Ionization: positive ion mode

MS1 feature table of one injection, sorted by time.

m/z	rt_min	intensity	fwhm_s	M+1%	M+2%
392.270	13.40	5.1e1	9	-	-
883.442	13.40	3.3e1	8	-	-
646.428	13.41	6.2e1	8	-	-
101.965	13.41	4.7e1	26	-	-
393.267	13.41	3.9e1	5	-	-
870.542	13.41	3.7e1	8	-	-
595.390	13.42	1.0e2	10	-	-
381.241	13.42	3.3e1	6	-	-
653.273	13.43	6.8e1	5	-	-
863.482	13.43	4.8e1	3	-	-
884.547	13.43	4.0e1	4	-	-
895.428	13.43	3.9e1	4	-	-
712.289	13.43	3.8e1	7	-	-
622.264	13.44	7.1e1	17	-	-
857.542	13.44	6.4e1	6	-	-
660.451	13.44	3.7e1	4	-	-
449.206	13.45	1.3e2	19	49	-
654.274	13.45	5.2e1	17	-	-
631.389	13.45	4.7e1	4	-	-
877.474	13.45	3.4e1	6	-	-
672.270	13.46	9.4e1	22	-	-
905.480	13.46	6.1e1	7	-	-
669.272	13.46	5.4e1	22	-	-
317.206	13.46	4.1e1	12	-	-
471.200	13.47	1.3e2	21	-	-
596.399	13.47	4.2e1	16	-	-
598.399	13.47	4.0e1	20	-	-
393.271	13.47	3.8e1	8	-	-
284.906	13.47	3.7e1	21	-	-
600.418	13.49	1.1e2	8	-	-
628.422	13.49	7.4e1	2	-	-
707.275	13.50	3.5e1	8	-	-
243.881	13.51	1.1e2	43	-	-
140.991	13.51	7.5e1	10	-	-
471.702	13.51	6.5e1	19	55	-
905.467	13.51	6.0e1	15	-	-
686.274	13.51	5.0e1	12	-	-
573.380	13.51	3.5e1	14	-	-
687.279	13.51	1.1e2	12	-	-
182.960	13.51	1.1e2	127	-	-
601.409	13.51	5.7e1	10	-	-
621.263	13.52	1.1e2	9	-	-
376.160	13.53	1.3e2	19	42	-
672.269	13.53	8.7e1	7	-	-
788.325	13.53	5.7e1	3	-	-
751.322	13.53	5.4e1	5	-	-
796.347	13.53	5.0e1	5	-	-
533.371	13.53	4.6e1	3	-	-
706.289	13.53	4.1e1	3	-	-
614.418	13.54	8.1e1	8	-	-
628.429	13.54	7.2e1	11	-	-
785.315	13.54	5.3e1	4	-	-
649.363	13.54	4.8e1	4	-	-
101.966	13.54	4.2e1	9	-	-
245.877	13.54	3.8e1	6	-	-
223.990	13.54	3.4e1	4	-	-
721.377	13.55	1.3e2	7	-	-
281.063	13.55	1.1e2	18	-	-
749.332	13.55	7.5e1	5	-	-
895.252	13.55	6.7e1	11	50	-
721.866	13.55	6.0e1	19	-	-
487.309	13.55	5.3e1	5	-	-
281.174	13.55	4.1e1	9	-	-
670.291	13.55	4.0e1	3	-	-
383.250	13.55	3.9e1	9	-	-
391.276	13.55	3.8e1	12	-	-
900.536	13.55	3.6e1	8	-	-
675.402	13.56	1.2e2	20	45	28
658.283	13.56	1.1e2	4	-	-
710.439	13.56	1.1e2	20	-	-
147.933	13.56	8.8e1	15	-	-
731.367	13.56	8.3e1	11	-	-
606.245	13.56	7.0e1	19	-	-
788.340	13.56	6.1e1	12	59	-
794.918	13.56	4.0e1	7	-	-
377.159	13.56	3.5e1	7	-	-
615.404	13.56	1.2e2	13	-	-
795.360	13.56	1.2e2	13	-	-
794.434	13.56	6.1e1	4	-	-
597.390	13.56	5.5e1	3	-	-
487.301	13.56	4.8e1	5	-	-
896.267	13.56	4.0e1	14	-	-
787.307	13.56	3.4e1	7	-	-
686.288	13.57	3.7e1	4	-	-
724.447	13.58	9.0e1	15	-	-
722.346	13.58	8.0e1	5	-	-
787.469	13.58	7.2e1	3	-	-
749.338	13.58	6.4e1	11	-	-
816.410	13.58	5.9e1	8	74	-
601.420	13.58	5.5e1	8	-	-
900.523	13.58	4.6e1	9	47	-
283.063	13.58	4.1e1	12	-	-
895.436	13.58	3.8e1	5	-	-
863.488	13.59	6.9e1	11	46	-
651.415	13.59	5.1e1	8	-	-
635.417	13.59	4.2e1	6	-	-
317.205	13.59	3.8e1	6	-	-
794.419	13.60	6.5e1	8	-	-
817.425	13.60	5.6e1	4	-	-
803.485	13.60	5.5e1	8	-	-
858.515	13.60	5.5e1	6	-	-
870.548	13.60	5.4e1	8	-	-
688.280	13.60	5.4e1	4	-	-
625.441	13.60	5.0e1	6	49	-
441.199	13.60	5.0e1	12	67	-
561.383	13.60	4.1e1	15	-	-
703.427	13.60	3.9e1	3	71	-
865.474	13.60	3.7e1	3	-	-
843.487	13.60	3.6e1	6	-	-
600.414	13.61	1.1e2	6	-	-
847.476	13.61	7.1e1	5	-	-
543.365	13.61	6.5e1	5	-	-
797.334	13.61	5.9e1	4	-	-
705.413	13.61	5.3e1	17	-	-
647.415	13.61	4.0e1	5	-	-
785.471	13.62	7.2e1	5	-	-
845.499	13.62	6.6e1	8	46	-
597.399	13.62	6.5e1	7	-	-
884.561	13.62	5.9e1	16	-	-
443.223	13.62	5.2e1	7	-	-
751.335	13.62	3.8e1	4	-	-
699.418	13.62	3.8e1	20	-	-
879.446	13.62	3.6e1	7	-	-
842.512	13.62	3.5e1	5	-	-
883.473	13.62	3.5e1	8	-	-
689.417	13.62	3.4e1	6	64	-
787.488	13.62	6.3e1	11	-	-
816.403	13.62	5.9e1	5	-	-
450.205	13.62	3.8e1	13	-	-
877.456	13.63	6.6e1	8	-	-
905.483	13.63	5.9e1	10	76	-
527.363	13.63	4.8e1	4	-	-
725.454	13.63	4.3e1	17	-	-
691.275	13.63	4.0e1	7	-	-
778.522	13.64	6.0e1	4	-	-
801.458	13.64	4.4e1	10	-	-
442.199	13.64	4.4e1	9	37	-
858.537	13.64	4.3e1	7	-	-
307.216	13.64	4.3e1	5	-	-
685.263	13.64	3.7e1	5	-	-
515.350	13.65	8.0e1	14	-	-
470.283	13.65	6.2e1	12	-	-
654.269	13.65	5.2e1	8	-	-
703.434	13.65	4.0e1	6	61	-
871.560	13.65	3.3e1	7	-	-
487.311	13.66	4.5e1	6	-	-
816.415	13.67	4.7e1	5	-	-
859.479	13.67	4.5e1	8	-	-
307.223	13.67	4.2e1	5	-	-
659.273	13.67	4.0e1	6	-	-
877.448	13.67	5.7e1	6	-	-
560.397	13.67	4.8e1	7	-	-
671.274	13.68	8.8e1	12	-	-
771.486	13.68	3.8e1	11	-	-
719.289	13.68	3.5e1	6	-	-
663.446	13.68	3.4e1	5	-	-
687.286	13.69	8.9e1	17	-	-
738.477	13.69	7.1e1	13	-	-
895.264	13.69	6.0e1	10	-	-
543.368	13.69	5.9e1	5	-	-
111.519	13.69	4.7e1	46	-	-
793.460	13.69	4.4e1	6	-	-
623.278	13.70	5.0e1	10	-	-
676.397	13.70	4.2e1	7	-	-
182.959	13.71	9.6e1	11	-	-
149.929	13.71	7.9e1	6	-	-
703.286	13.71	6.7e1	6	-	-
797.333	13.71	5.4e1	4	-	-
245.877	13.71	5.1e1	15	-	-
733.379	13.71	4.4e1	5	-	-
845.487	13.72	5.5e1	10	-	-
670.273	13.72	4.6e1	8	-	-
377.160	13.72	3.9e1	9	-	-
376.665	13.73	6.0e1	3	-	-
651.413	13.73	4.2e1	4	-	-
637.262	13.73	5.1e1	13	-	-
186.977	13.73	4.3e1	8	-	-
780.526	13.73	3.9e1	3	-	-
750.344	13.73	3.7e1	6	-	-
283.059	13.73	3.6e1	7	-	-
751.331	13.74	5.2e1	8	-	-
753.297	13.74	3.5e1	9	-	-
418.199	13.75	3.6e1	3	-	-
731.372	13.76	8.8e1	12	-	-
789.322	13.76	4.1e1	5	-	-
753.491	13.77	4.1e1	3	-	-
725.459	13.77	3.3e1	5	-	-
779.535	13.78	9.5e1	5	-	-
787.468	13.78	7.7e1	5	-	-
515.359	13.78	6.9e1	7	-	-
669.269	13.78	6.3e1	8	-	-
447.274	13.78	3.3e1	4	-	-
640.276	13.78	9.2e1	15	-	-
795.341	13.78	8.4e1	10	-	-
738.473	13.78	7.1e1	6	53	-
609.273	13.78	5.6e1	9	-	-
376.660	13.78	4.8e1	7	-	-
711.435	13.78	4.6e1	7	-	-
769.470	13.78	4.4e1	11	67	-
689.404	13.78	3.4e1	4	-	-
